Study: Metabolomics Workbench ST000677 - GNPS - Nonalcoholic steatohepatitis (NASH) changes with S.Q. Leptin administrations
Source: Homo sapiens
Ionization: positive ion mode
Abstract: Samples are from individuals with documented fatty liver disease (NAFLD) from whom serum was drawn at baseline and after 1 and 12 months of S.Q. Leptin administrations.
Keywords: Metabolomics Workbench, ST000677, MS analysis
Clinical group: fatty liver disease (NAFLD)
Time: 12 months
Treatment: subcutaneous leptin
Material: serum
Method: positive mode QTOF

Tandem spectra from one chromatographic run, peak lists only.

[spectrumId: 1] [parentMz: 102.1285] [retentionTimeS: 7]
58.069 = 1.2; 60.046 = 100.0; 60.083 = 8.7; 61.048 = 1.1; 74.096 = 1.0; 102.126 = 30.6
$$$$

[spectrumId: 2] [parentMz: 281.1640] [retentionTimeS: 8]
98.976 = 2.1; 121.030 = 3.1; 122.031 = 2.4; 123.033 = 2.6; 149.023 = 48.1; 150.025 = 75.6; 151.028 = 100.0; 205.081 = 1.7;
205.093 = 1.0; 206.089 = 7.6; 207.092 = 15.8; 281.165 = 20.3
$$$$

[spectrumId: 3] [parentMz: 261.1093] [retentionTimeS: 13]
98.975 = 42.7; 99.979 = 12.0; 140.001 = 13.6; 140.960 = 2.6; 141.004 = 9.5; 158.996 = 10.8; 159.031 = 9.5; 160.001 = 8.8;
160.037 = 10.9; 200.056 = 3.5; 200.966 = 2.4; 201.028 = 3.8; 201.061 = 7.5; 220.063 = 1.9; 220.091 = 1.9; 243.115 = 2.2;
244.118 = 3.5; 261.112 = 100.0
$$$$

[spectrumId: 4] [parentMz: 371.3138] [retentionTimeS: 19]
59.063 = 87.2; 101.060 = 9.0; 111.045 = 7.7; 128.950 = 6.1; 129.054 = 30.2; 147.068 = 9.1; 164.951 = 8.1; 166.951 = 24.9;
241.180 = 15.8; 251.007 = 8.8; 259.188 = 13.7; 266.978 = 8.3; 268.264 = 19.8; 268.978 = 100.0; 326.923 = 6.5; 353.272 = 6.2;
354.374 = 9.3; 371.312 = 86.4
$$$$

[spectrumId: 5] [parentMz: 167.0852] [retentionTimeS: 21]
115.053 = 4.9; 126.044 = 1.1; 128.060 = 6.8; 139.052 = 2.2; 141.067 = 4.8; 149.021 = 5.1; 150.043 = 1.7; 151.052 = 9.5;
152.060 = 74.6; 163.051 = 2.6; 164.059 = 6.3; 165.067 = 98.3; 167.083 = 100.0
$$$$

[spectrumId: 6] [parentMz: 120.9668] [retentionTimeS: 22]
53.008 = 1.8; 61.042 = 17.3; 61.066 = 25.1; 65.039 = 3.7; 79.990 = 12.1; 93.044 = 1.8; 103.107 = 1.9; 120.965 = 100.0
$$$$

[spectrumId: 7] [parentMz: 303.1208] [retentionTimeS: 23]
80.950 = 1.4; 104.993 = 0.8; 112.895 = 0.7; 120.967 = 0.8; 122.964 = 1.2; 136.940 = 6.1; 137.944 = 0.7; 138.938 = 64.0;
180.102 = 2.7; 202.968 = 1.9; 204.966 = 2.0; 218.945 = 2.4; 220.906 = 1.9; 220.942 = 28.2; 221.051 = 1.4; 243.000 = 1.5;
244.949 = 2.3; 303.121 = 100.0
$$$$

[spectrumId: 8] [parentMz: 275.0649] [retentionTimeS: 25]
94.929 = 1.5; 94.935 = 1.5; 116.893 = 0.9; 132.055 = 0.9; 132.088 = 2.1; 136.945 = 0.7; 145.061 = 1.1; 147.115 = 1.0;
160.083 = 3.5; 173.129 = 1.1; 192.962 = 3.8; 193.001 = 2.5; 213.117 = 1.2; 214.957 = 1.8; 240.162 = 1.2; 243.099 = 0.9;
258.064 = 2.6; 275.066 = 100.0
$$$$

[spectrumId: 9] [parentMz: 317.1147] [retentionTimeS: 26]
136.940 = 100.0; 218.943 = 48.3; 227.118 = 1.7; 234.917 = 22.0; 255.111 = 1.2; 271.141 = 1.1; 283.107 = 1.5; 299.138 = 19.9;
300.132 = 1.3; 317.115 = 37.1
$$$$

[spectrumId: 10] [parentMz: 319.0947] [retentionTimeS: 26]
94.930 = 1.2; 122.926 = 0.7; 136.940 = 21.1; 138.938 = 37.5; 138.993 = 0.6; 218.943 = 10.4; 220.897 = 0.7; 220.941 = 23.5;
233.036 = 1.1; 234.915 = 1.8; 236.915 = 11.7; 258.983 = 0.7; 274.907 = 2.0; 301.148 = 1.2; 319.096 = 100.0
$$$$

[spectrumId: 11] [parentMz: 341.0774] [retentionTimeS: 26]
91.051 = 0.7; 136.936 = 1.1; 160.902 = 4.1; 176.873 = 5.2; 176.992 = 0.8; 225.053 = 0.6; 243.018 = 4.3; 243.069 = 0.7;
258.984 = 1.1; 259.069 = 1.0; 259.125 = 3.0; 259.153 = 0.9; 265.069 = 0.6; 281.012 = 1.5; 281.051 = 0.8; 306.199 = 1.1;
324.129 = 1.0; 341.076 = 100.0
$$$$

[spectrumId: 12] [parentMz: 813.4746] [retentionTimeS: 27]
425.136 = 13.3; 426.138 = 17.3; 427.135 = 33.9; 583.254 = 0.5; 753.140 = 1.1; 810.879 = 0.8; 813.486 = 100.0
$$$$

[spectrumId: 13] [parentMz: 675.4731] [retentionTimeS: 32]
89.060 = 1.1; 133.086 = 1.1; 145.120 = 1.1; 159.138 = 1.2; 261.109 = 1.2; 409.167 = 2.6; 425.136 = 5.6; 437.192 = 100.0;
666.955 = 3.2; 675.472 = 81.5
$$$$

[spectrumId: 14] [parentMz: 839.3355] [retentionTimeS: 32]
425.135 = 44.1; 453.165 = 100.0; 839.336 = 14.7
$$$$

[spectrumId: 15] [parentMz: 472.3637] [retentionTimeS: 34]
89.062 = 4.4; 133.090 = 6.0; 179.143 = 4.7; 189.148 = 4.3; 245.226 = 7.3; 251.200 = 7.2; 277.208 = 5.4; 279.233 = 7.5;
281.247 = 4.4; 283.200 = 4.4; 293.251 = 21.6; 301.228 = 5.3; 337.230 = 7.9; 383.296 = 9.6; 401.302 = 18.8; 419.317 = 20.9;
437.323 = 68.5; 455.330 = 100.0
$$$$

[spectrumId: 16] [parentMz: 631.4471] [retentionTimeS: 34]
89.061 = 1.7; 133.085 = 2.7; 145.122 = 1.6; 147.099 = 1.8; 159.137 = 2.0; 177.113 = 1.4; 203.161 = 1.9; 217.104 = 2.1;
217.176 = 1.2; 235.156 = 1.1; 337.219 = 1.2; 345.150 = 1.4; 353.078 = 2.2; 437.192 = 4.8; 453.166 = 2.7; 571.255 = 1.3;
622.931 = 8.1; 631.445 = 100.0
$$$$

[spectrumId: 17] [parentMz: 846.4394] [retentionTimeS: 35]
119.086 = 14.6; 135.080 = 5.1; 281.138 = 13.0; 295.118 = 4.1; 397.201 = 4.4; 413.893 = 2.2; 415.210 = 100.0; 430.866 = 1.2;
432.237 = 60.1; 846.438 = 24.8
$$$$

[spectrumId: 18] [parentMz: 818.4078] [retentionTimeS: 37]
105.070 = 1.3; 119.086 = 9.2; 135.080 = 2.1; 267.119 = 1.6; 281.135 = 5.1; 295.116 = 1.6; 387.177 = 27.1; 397.201 = 1.5;
404.204 = 18.4; 415.209 = 100.0; 432.235 = 57.3; 818.407 = 36.4
$$$$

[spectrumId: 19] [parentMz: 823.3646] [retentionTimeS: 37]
409.159 = 24.3; 435.810 = 1.0; 437.191 = 100.0; 453.161 = 1.5; 823.361 = 40.7
$$$$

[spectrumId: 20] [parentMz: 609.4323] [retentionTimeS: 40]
59.054 = 1.4; 89.061 = 2.6; 101.099 = 1.1; 131.109 = 1.8; 133.085 = 2.2; 147.104 = 1.1; 159.139 = 2.3; 175.136 = 1.2;
177.112 = 1.3; 189.148 = 1.4; 195.149 = 1.8; 203.165 = 1.6; 437.188 = 1.8; 453.165 = 1.7; 549.176 = 1.5; 549.250 = 1.3;
600.928 = 8.4; 609.433 = 100.0
$$$$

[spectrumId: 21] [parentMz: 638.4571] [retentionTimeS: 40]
89.061 = 1.8; 101.099 = 1.4; 133.084 = 1.9; 145.124 = 2.1; 159.136 = 3.1; 161.112 = 1.3; 191.129 = 1.7; 203.163 = 1.5;
224.166 = 1.4; 293.195 = 1.3; 363.279 = 1.3; 415.205 = 2.1; 438.202 = 1.7; 621.172 = 2.6; 621.453 = 1.5; 629.941 = 7.7;
630.438 = 3.2; 638.452 = 100.0
$$$$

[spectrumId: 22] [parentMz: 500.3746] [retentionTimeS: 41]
89.060 = 3.1; 133.085 = 3.4; 145.121 = 2.2; 159.137 = 3.9; 203.161 = 3.4; 249.179 = 3.2; 279.231 = 2.9; 331.261 = 2.6;
387.325 = 2.7; 401.341 = 3.9; 411.323 = 4.3; 423.348 = 2.2; 429.335 = 14.4; 447.346 = 17.6; 465.353 = 14.6; 483.357 = 25.5;
491.847 = 6.6; 500.375 = 100.0
$$$$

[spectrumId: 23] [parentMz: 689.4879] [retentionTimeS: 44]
89.060 = 0.8; 101.097 = 1.2; 133.085 = 1.0; 145.125 = 1.6; 147.100 = 0.8; 159.138 = 2.1; 191.129 = 1.2; 203.162 = 1.5;
274.260 = 0.8; 275.160 = 1.4; 416.220 = 1.0; 437.200 = 2.1; 439.187 = 0.7; 627.209 = 1.1; 680.959 = 1.8; 680.988 = 1.6;
681.479 = 1.7; 689.488 = 100.0
$$$$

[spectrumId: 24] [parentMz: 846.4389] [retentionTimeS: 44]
119.086 = 11.1; 135.080 = 3.6; 281.139 = 9.5; 295.117 = 2.6; 397.202 = 2.9; 413.892 = 1.5; 415.210 = 100.0; 432.237 = 45.8;
846.439 = 19.1
$$$$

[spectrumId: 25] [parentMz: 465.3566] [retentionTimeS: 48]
165.033 = 4.2; 279.227 = 6.8; 317.250 = 4.0; 331.263 = 3.8; 354.190 = 5.9; 387.328 = 5.2; 392.145 = 4.2; 393.296 = 4.5;
401.336 = 9.4; 405.233 = 5.8; 405.340 = 5.6; 411.327 = 21.3; 419.337 = 6.7; 429.340 = 31.3; 430.340 = 4.3; 447.344 = 50.7;
448.208 = 83.3; 465.351 = 100.0
$$$$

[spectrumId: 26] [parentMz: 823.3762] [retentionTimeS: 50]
408.182 = 1.1; 409.170 = 25.1; 437.192 = 100.0; 438.194 = 1.6; 453.163 = 1.1; 455.165 = 1.7; 823.373 = 65.1
$$$$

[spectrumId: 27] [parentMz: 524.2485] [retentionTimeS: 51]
175.015 = 1.6; 223.166 = 1.5; 249.188 = 1.1; 275.070 = 1.3; 331.131 = 9.1; 339.037 = 1.5; 377.092 = 3.9; 387.192 = 8.4;
395.099 = 17.7; 433.153 = 8.6; 451.162 = 100.0; 471.348 = 1.1; 489.357 = 1.9; 507.224 = 8.6; 507.376 = 1.7; 524.251 = 28.8
$$$$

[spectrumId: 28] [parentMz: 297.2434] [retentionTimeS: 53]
107.087 = 4.2; 121.024 = 3.9; 121.101 = 4.7; 149.023 = 100.0; 150.026 = 93.8; 183.145 = 3.8; 191.183 = 3.4; 205.083 = 16.5;
206.092 = 31.2; 251.239 = 5.0; 261.220 = 6.8; 265.181 = 5.1; 279.169 = 4.7; 279.231 = 37.8; 280.163 = 59.7; 280.261 = 5.0;
281.059 = 3.2; 297.240 = 46.3
$$$$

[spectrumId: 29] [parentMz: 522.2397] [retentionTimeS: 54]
89.060 = 1.1; 105.070 = 1.9; 119.049 = 2.1; 149.021 = 1.1; 159.137 = 1.2; 260.992 = 4.7; 265.108 = 1.8; 337.022 = 8.7;
385.172 = 2.2; 393.085 = 32.5; 437.187 = 3.2; 449.147 = 100.0; 504.402 = 1.8; 505.219 = 21.8; 505.347 = 1.6; 513.371 = 3.4;
513.870 = 1.9; 522.241 = 25.3
$$$$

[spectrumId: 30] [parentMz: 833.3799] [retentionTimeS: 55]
402.216 = 2.3; 419.181 = 100.0; 419.291 = 2.1; 435.169 = 7.3; 437.139 = 1.1; 437.190 = 31.2; 449.318 = 1.6; 772.874 = 1.1;
773.376 = 4.2; 833.380 = 50.8
$$$$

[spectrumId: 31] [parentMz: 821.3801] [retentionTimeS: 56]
145.123 = 1.7; 159.139 = 3.2; 203.165 = 1.6; 407.181 = 92.9; 423.162 = 2.0; 437.193 = 100.0; 453.174 = 3.3; 479.240 = 5.6;
804.573 = 5.9; 818.955 = 1.8; 821.383 = 67.3
$$$$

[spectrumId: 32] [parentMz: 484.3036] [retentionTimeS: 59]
59.053 = 3.7; 88.113 = 24.1; 115.112 = 3.7; 159.135 = 3.3; 173.153 = 7.1; 217.181 = 3.5; 291.233 = 3.8; 305.249 = 2.9;
317.249 = 2.9; 389.339 = 9.8; 395.324 = 3.3; 403.355 = 47.8; 413.341 = 40.6; 421.368 = 4.8; 431.349 = 81.1; 449.360 = 57.8;
467.367 = 100.0; 484.298 = 74.3
$$$$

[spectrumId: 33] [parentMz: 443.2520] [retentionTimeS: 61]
59.063 = 22.7; 101.108 = 0.9; 119.082 = 1.3; 135.087 = 1.0; 147.118 = 1.5; 161.131 = 0.8; 263.126 = 1.3; 264.132 = 2.1;
383.206 = 2.1; 389.335 = 12.6; 398.209 = 4.3; 407.346 = 6.0; 408.344 = 0.9; 425.340 = 2.5; 425.361 = 2.0; 425.383 = 1.1;
426.359 = 1.0; 443.250 = 100.0
$$$$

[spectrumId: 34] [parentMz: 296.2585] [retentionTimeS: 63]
121.027 = 2.8; 149.022 = 100.0; 205.085 = 16.5; 261.219 = 1.1; 279.157 = 20.4; 279.230 = 5.7; 296.256 = 14.3
$$$$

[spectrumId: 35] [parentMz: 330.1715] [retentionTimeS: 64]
65.041 = 1.1; 91.054 = 64.7; 121.028 = 1.6; 149.023 = 100.0; 193.198 = 1.1; 205.085 = 39.1; 239.069 = 6.7; 263.199 = 1.1;
281.208 = 1.1; 295.228 = 1.1; 313.142 = 74.7; 313.205 = 1.0; 313.236 = 1.5; 330.169 = 4.1
$$$$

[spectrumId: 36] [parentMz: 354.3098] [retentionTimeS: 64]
59.062 = 38.0; 88.110 = 9.6; 88.124 = 1.3; 102.090 = 1.6; 103.075 = 1.1; 137.094 = 1.1; 145.087 = 1.5; 171.101 = 0.8;
195.120 = 1.8; 203.143 = 1.4; 313.198 = 1.7; 319.141 = 1.7; 319.192 = 1.1; 319.257 = 1.7; 337.176 = 7.8; 337.220 = 6.7;
337.277 = 6.4; 354.308 = 100.0
$$$$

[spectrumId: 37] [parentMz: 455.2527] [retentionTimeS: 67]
59.063 = 31.2; 119.093 = 0.6; 159.138 = 1.5; 247.241 = 1.1; 291.219 = 0.9; 391.355 = 3.6; 395.174 = 1.1; 395.357 = 0.8;
401.339 = 2.5; 402.308 = 1.3; 419.312 = 0.8; 419.351 = 2.0; 419.361 = 1.0; 420.323 = 3.1; 437.362 = 6.4; 438.318 = 2.3;
446.832 = 5.4; 455.247 = 100.0
$$$$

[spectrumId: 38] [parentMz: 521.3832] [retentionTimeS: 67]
59.063 = 1.8; 147.098 = 1.8; 159.139 = 2.5; 173.151 = 2.0; 177.117 = 1.8; 184.072 = 11.3; 185.076 = 2.0; 191.126 = 2.1;
339.247 = 3.8; 347.290 = 4.7; 461.159 = 3.8; 467.385 = 1.9; 485.375 = 1.8; 503.410 = 6.6; 504.223 = 6.5; 504.242 = 2.4;
512.867 = 13.8; 521.383 = 100.0
$$$$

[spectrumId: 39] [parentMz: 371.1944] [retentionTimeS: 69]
59.063 = 100.0; 111.050 = 5.1; 129.054 = 13.9; 145.104 = 4.4; 157.105 = 7.2; 159.114 = 5.8; 185.136 = 20.8; 203.138 = 6.1;
268.264 = 10.8; 268.979 = 7.0; 275.280 = 5.0; 280.125 = 4.1; 311.041 = 16.1; 311.108 = 4.3; 353.228 = 10.3; 354.176 = 3.4;
354.309 = 3.4; 371.190 = 86.9
$$$$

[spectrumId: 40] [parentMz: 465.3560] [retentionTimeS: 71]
133.066 = 6.4; 159.115 = 4.1; 187.111 = 5.9; 233.121 = 3.6; 301.134 = 3.8; 313.250 = 3.5; 337.179 = 7.9; 401.338 = 9.2;
405.164 = 100.0; 411.321 = 6.9; 411.336 = 7.4; 429.335 = 20.4; 447.340 = 22.9; 447.403 = 3.8; 448.184 = 5.9; 448.231 = 3.4;
448.351 = 5.0; 465.353 = 72.0
$$$$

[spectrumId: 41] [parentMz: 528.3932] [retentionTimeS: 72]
89.064 = 2.2; 159.141 = 4.2; 279.229 = 3.4; 345.282 = 2.4; 349.304 = 2.4; 351.249 = 4.1; 377.328 = 2.9; 405.367 = 3.0;
429.375 = 3.5; 439.336 = 2.8; 439.358 = 3.4; 457.356 = 6.5; 475.375 = 17.4; 493.384 = 35.2; 511.395 = 42.8; 511.456 = 2.2;
519.873 = 10.0; 528.395 = 100.0
$$$$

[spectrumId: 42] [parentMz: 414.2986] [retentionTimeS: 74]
107.086 = 1.9; 119.085 = 14.3; 133.065 = 14.3; 135.080 = 6.4; 157.099 = 2.4; 171.115 = 3.3; 173.095 = 1.8; 199.112 = 2.8;
201.125 = 5.4; 207.099 = 7.9; 247.133 = 3.4; 263.126 = 22.4; 321.254 = 3.5; 339.264 = 3.3; 361.305 = 1.8; 379.315 = 1.6;
397.199 = 100.0; 414.297 = 32.8
$$$$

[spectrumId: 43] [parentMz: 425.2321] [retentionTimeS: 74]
59.063 = 7.4; 85.030 = 17.7; 99.045 = 7.1; 133.065 = 90.6; 135.080 = 6.4; 141.093 = 12.8; 157.096 = 6.4; 159.115 = 17.0;
177.128 = 7.9; 187.106 = 14.3; 231.100 = 8.3; 233.115 = 11.3; 291.154 = 73.4; 365.233 = 14.5; 379.214 = 6.1; 390.316 = 12.4;
408.331 = 6.3; 425.236 = 100.0
$$$$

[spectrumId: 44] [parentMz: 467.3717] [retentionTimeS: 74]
147.121 = 4.0; 291.235 = 7.0; 315.259 = 3.6; 319.227 = 8.3; 337.240 = 3.7; 385.353 = 3.6; 389.333 = 6.5; 395.329 = 4.3;
403.352 = 14.1; 407.173 = 9.9; 407.330 = 6.2; 413.339 = 33.2; 421.366 = 4.7; 431.352 = 44.7; 432.328 = 14.8; 449.358 = 58.4;
450.334 = 4.1; 467.368 = 100.0
$$$$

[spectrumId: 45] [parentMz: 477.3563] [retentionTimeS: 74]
59.051 = 21.2; 89.056 = 18.5; 133.082 = 29.0; 159.135 = 19.4; 203.159 = 30.4; 205.146 = 18.9; 219.171 = 21.5; 417.363 = 31.4;
419.171 = 36.7; 419.190 = 53.9; 436.121 = 32.1; 441.382 = 45.6; 447.205 = 25.3; 459.330 = 21.9; 459.385 = 71.6; 460.297 = 31.9;
468.839 = 100.0; 469.352 = 33.3
$$$$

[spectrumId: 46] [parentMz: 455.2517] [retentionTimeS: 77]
59.063 = 28.5; 119.088 = 9.6; 133.063 = 3.4; 173.155 = 3.9; 284.170 = 5.6; 367.363 = 4.0; 377.337 = 4.7; 391.359 = 6.8;
395.343 = 8.8; 395.362 = 5.5; 401.341 = 19.5; 414.301 = 7.8; 419.346 = 14.3; 437.338 = 5.8; 437.363 = 3.7; 438.321 = 3.0;
446.830 = 10.2; 455.248 = 100.0
$$$$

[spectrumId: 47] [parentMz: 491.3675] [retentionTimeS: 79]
104.109 = 4.4; 184.072 = 13.7; 215.139 = 2.4; 223.056 = 2.1; 279.110 = 2.5; 335.176 = 2.4; 355.268 = 2.1; 375.109 = 8.1;
375.322 = 3.2; 391.278 = 2.7; 431.173 = 24.1; 431.244 = 3.2; 431.354 = 2.7; 437.320 = 2.2; 437.344 = 3.9; 455.351 = 5.8;
473.360 = 26.7; 491.364 = 100.0
$$$$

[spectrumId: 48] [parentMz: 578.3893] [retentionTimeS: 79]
104.108 = 1.6; 184.073 = 11.0; 451.163 = 1.2; 502.326 = 6.1; 520.338 = 100.0; 561.272 = 1.1; 578.390 = 17.7
$$$$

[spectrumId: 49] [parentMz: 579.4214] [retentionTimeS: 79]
104.107 = 1.8; 184.072 = 9.6; 185.077 = 1.8; 301.141 = 21.8; 503.332 = 4.8; 520.338 = 13.5; 521.341 = 100.0; 570.912 = 1.2
$$$$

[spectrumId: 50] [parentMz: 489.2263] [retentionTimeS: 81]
59.062 = 21.8; 119.084 = 2.5; 133.064 = 2.3; 134.070 = 1.5; 135.079 = 1.3; 231.098 = 1.3; 249.115 = 3.1; 250.116 = 3.4;
310.173 = 1.5; 321.242 = 1.8; 416.214 = 9.8; 418.377 = 2.8; 431.165 = 2.5; 454.386 = 1.9; 471.348 = 2.0; 472.281 = 13.0;
487.672 = 1.4; 489.226 = 100.0
$$$$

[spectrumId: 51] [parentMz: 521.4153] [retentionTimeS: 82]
86.098 = 3.9; 104.108 = 23.5; 105.111 = 6.7; 124.999 = 5.4; 166.062 = 2.0; 184.072 = 100.0; 185.076 = 32.3; 258.109 = 3.0;
259.112 = 1.6; 337.271 = 1.5; 338.276 = 4.3; 444.256 = 2.9; 503.331 = 62.5; 519.683 = 5.8
$$$$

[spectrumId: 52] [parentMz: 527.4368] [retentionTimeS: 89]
59.063 = 19.4; 104.109 = 0.8; 163.109 = 0.6; 219.173 = 1.3; 219.183 = 0.5; 386.272 = 0.7; 426.148 = 0.7; 455.195 = 0.9;
467.138 = 1.0; 468.287 = 2.9; 474.360 = 0.6; 491.415 = 0.5; 492.369 = 1.0; 502.344 = 0.6; 510.383 = 2.7; 525.764 = 0.7;
525.785 = 0.8; 527.436 = 100.0
$$$$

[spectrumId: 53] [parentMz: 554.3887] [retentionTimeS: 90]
184.072 = 35.7; 478.325 = 3.4; 496.337 = 100.0; 501.390 = 3.3; 519.402 = 8.0; 537.412 = 6.9; 554.392 = 22.7
$$$$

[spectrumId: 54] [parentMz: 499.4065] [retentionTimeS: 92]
59.063 = 22.1; 184.073 = 54.4; 185.075 = 37.4; 186.078 = 43.8; 187.079 = 8.9; 327.284 = 4.7; 373.964 = 7.2; 400.379 = 7.1;
418.382 = 26.0; 428.359 = 7.3; 446.374 = 17.7; 457.150 = 9.2; 463.383 = 11.8; 464.376 = 12.9; 481.336 = 12.0; 481.377 = 6.2;
482.387 = 18.5; 499.402 = 100.0
$$$$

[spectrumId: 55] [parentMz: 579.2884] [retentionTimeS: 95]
184.070 = 1.2; 300.188 = 2.4; 301.141 = 100.0; 460.245 = 1.1; 460.269 = 1.5; 496.338 = 1.3; 518.307 = 1.6; 519.319 = 4.9;
520.341 = 2.8; 521.317 = 1.1; 521.347 = 11.0; 544.402 = 1.7
$$$$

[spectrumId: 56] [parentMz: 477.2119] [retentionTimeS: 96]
59.064 = 2.4; 82.988 = 3.1; 117.011 = 3.9; 147.018 = 4.5; 159.018 = 2.7; 165.029 = 5.7; 183.042 = 20.8; 229.001 = 41.3;
379.089 = 3.8; 379.107 = 5.1; 395.241 = 2.8; 417.149 = 5.0; 417.379 = 3.6; 434.219 = 2.2; 435.168 = 100.0; 441.376 = 11.1;
459.370 = 10.6; 477.210 = 64.7
$$$$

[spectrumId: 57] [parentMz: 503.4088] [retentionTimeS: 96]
59.064 = 5.5; 104.108 = 5.6; 119.087 = 3.5; 161.016 = 2.4; 233.088 = 3.0; 251.102 = 7.0; 297.060 = 7.3; 314.278 = 4.6;
362.288 = 2.9; 400.264 = 3.0; 415.223 = 2.6; 443.269 = 9.5; 444.277 = 39.4; 467.384 = 9.7; 485.393 = 6.4; 486.295 = 7.5;
496.343 = 3.1; 503.406 = 100.0
$$$$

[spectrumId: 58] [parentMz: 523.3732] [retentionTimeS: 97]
59.062 = 1.2; 86.100 = 1.4; 104.107 = 1.4; 124.999 = 4.5; 184.072 = 100.0; 185.075 = 26.1; 469.406 = 1.2; 487.408 = 1.6;
505.346 = 9.3; 505.417 = 7.1
$$$$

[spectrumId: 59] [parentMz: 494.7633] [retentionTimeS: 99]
104.108 = 21.2; 159.118 = 18.4; 184.074 = 66.0; 228.999 = 53.6; 340.260 = 15.4; 375.184 = 12.1; 379.103 = 12.2; 413.334 = 29.6;
435.176 = 32.6; 441.314 = 17.5; 458.364 = 60.1; 459.336 = 53.5; 459.359 = 35.7; 476.319 = 18.2; 476.379 = 100.0; 477.325 = 13.6;
477.394 = 56.9; 478.191 = 31.9
$$$$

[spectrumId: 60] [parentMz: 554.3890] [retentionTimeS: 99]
104.108 = 2.4; 184.073 = 11.9; 478.326 = 8.7; 496.337 = 100.0; 554.390 = 15.0
$$$$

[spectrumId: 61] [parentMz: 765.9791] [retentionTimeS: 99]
104.107 = 1.6; 459.245 = 17.5; 460.260 = 1.1; 516.705 = 1.0; 518.319 = 100.0; 519.325 = 3.4; 765.984 = 26.0
$$$$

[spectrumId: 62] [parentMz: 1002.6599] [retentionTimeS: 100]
104.107 = 0.6; 459.249 = 0.8; 478.331 = 0.7; 496.335 = 6.9; 518.319 = 10.1; 519.312 = 0.6; 534.295 = 3.8; 754.993 = 0.6;
991.663 = 33.9; 992.678 = 2.7; 1002.651 = 100.0
$$$$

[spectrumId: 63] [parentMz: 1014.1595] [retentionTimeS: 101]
459.246 = 24.9; 460.247 = 3.8; 518.319 = 100.0; 519.321 = 28.7; 599.433 = 1.9; 1014.145 = 80.6
$$$$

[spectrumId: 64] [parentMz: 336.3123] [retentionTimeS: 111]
89.061 = 23.6; 107.071 = 2.1; 133.086 = 9.9; 151.096 = 100.0; 169.157 = 2.8; 319.285 = 37.0; 336.311 = 35.7
$$$$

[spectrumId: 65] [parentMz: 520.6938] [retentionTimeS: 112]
86.099 = 5.6; 104.109 = 23.2; 105.111 = 5.5; 166.064 = 4.3; 184.073 = 100.0; 259.021 = 5.0; 401.190 = 17.5; 417.223 = 7.6;
460.241 = 5.3; 460.258 = 4.4; 461.252 = 51.7; 465.163 = 11.1; 502.324 = 27.9; 502.392 = 22.9; 503.293 = 7.4; 503.376 = 4.6;
503.396 = 9.5; 503.415 = 9.3
$$$$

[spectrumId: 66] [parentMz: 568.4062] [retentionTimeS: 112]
104.106 = 1.1; 184.073 = 24.4; 492.343 = 2.9; 509.258 = 6.5; 510.351 = 100.0; 533.446 = 1.3; 533.463 = 1.3; 550.456 = 1.3;
568.404 = 22.4
$$$$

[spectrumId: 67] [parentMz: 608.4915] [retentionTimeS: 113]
184.074 = 4.9; 277.211 = 5.9; 279.232 = 30.1; 295.228 = 5.3; 313.143 = 4.7; 401.345 = 5.3; 447.346 = 4.3; 451.334 = 4.9;
461.360 = 5.1; 492.271 = 4.1; 519.418 = 6.1; 537.430 = 6.3; 548.295 = 3.8; 550.351 = 4.5; 555.437 = 28.7; 573.450 = 81.9;
591.458 = 100.0; 608.483 = 81.8
$$$$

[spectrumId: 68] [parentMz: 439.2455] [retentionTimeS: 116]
101.025 = 1.1; 107.086 = 1.5; 119.087 = 1.6; 133.063 = 1.8; 135.080 = 5.9; 159.116 = 1.4; 161.131 = 1.3; 199.112 = 1.0;
207.099 = 2.0; 263.128 = 3.9; 305.168 = 2.0; 319.193 = 100.0; 320.187 = 1.4; 320.203 = 2.4; 337.208 = 3.1; 379.215 = 17.8;
403.350 = 1.2; 439.247 = 44.7
$$$$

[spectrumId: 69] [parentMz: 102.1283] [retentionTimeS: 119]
60.047 = 100.0; 60.084 = 9.9; 84.082 = 1.3; 102.127 = 32.0
$$$$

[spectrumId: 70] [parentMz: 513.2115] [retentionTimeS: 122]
104.108 = 15.5; 105.112 = 7.1; 124.999 = 3.6; 184.073 = 47.8; 185.076 = 30.8; 186.078 = 35.7; 187.079 = 7.0; 330.292 = 5.0;
432.391 = 6.1; 442.377 = 7.7; 457.148 = 100.0; 459.393 = 3.6; 460.385 = 12.8; 478.399 = 15.8; 494.352 = 5.6; 495.348 = 42.0;
496.403 = 16.3; 513.208 = 58.1
$$$$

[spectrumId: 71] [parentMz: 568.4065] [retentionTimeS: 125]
104.107 = 2.5; 184.073 = 10.1; 492.341 = 6.0; 510.353 = 100.0; 568.405 = 18.0
$$$$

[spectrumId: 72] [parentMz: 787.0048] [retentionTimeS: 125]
104.109 = 1.6; 184.074 = 4.5; 473.258 = 20.1; 489.230 = 1.7; 490.215 = 1.5; 510.355 = 9.7; 511.353 = 6.0; 521.334 = 2.2;
521.835 = 1.1; 532.333 = 100.0; 533.333 = 7.7; 786.999 = 34.1
$$$$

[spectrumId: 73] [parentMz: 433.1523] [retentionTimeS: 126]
57.072 = 0.8; 83.051 = 0.7; 147.020 = 1.4; 147.116 = 4.1; 159.081 = 0.9; 163.015 = 0.7; 193.038 = 0.7; 205.041 = 0.6;
215.142 = 2.2; 223.050 = 3.9; 244.997 = 4.7; 271.205 = 2.8; 279.114 = 4.0; 321.029 = 10.2; 335.174 = 5.6; 377.090 = 21.1;
416.212 = 1.7; 433.152 = 100.0
$$$$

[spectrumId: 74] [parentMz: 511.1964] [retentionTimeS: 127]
86.099 = 3.2; 104.108 = 22.6; 105.111 = 5.7; 124.999 = 5.0; 184.073 = 100.0; 185.075 = 28.4; 258.110 = 2.3; 328.293 = 6.2;
434.268 = 3.3; 455.132 = 30.1; 492.346 = 5.7; 493.345 = 56.6; 511.196 = 73.6
$$$$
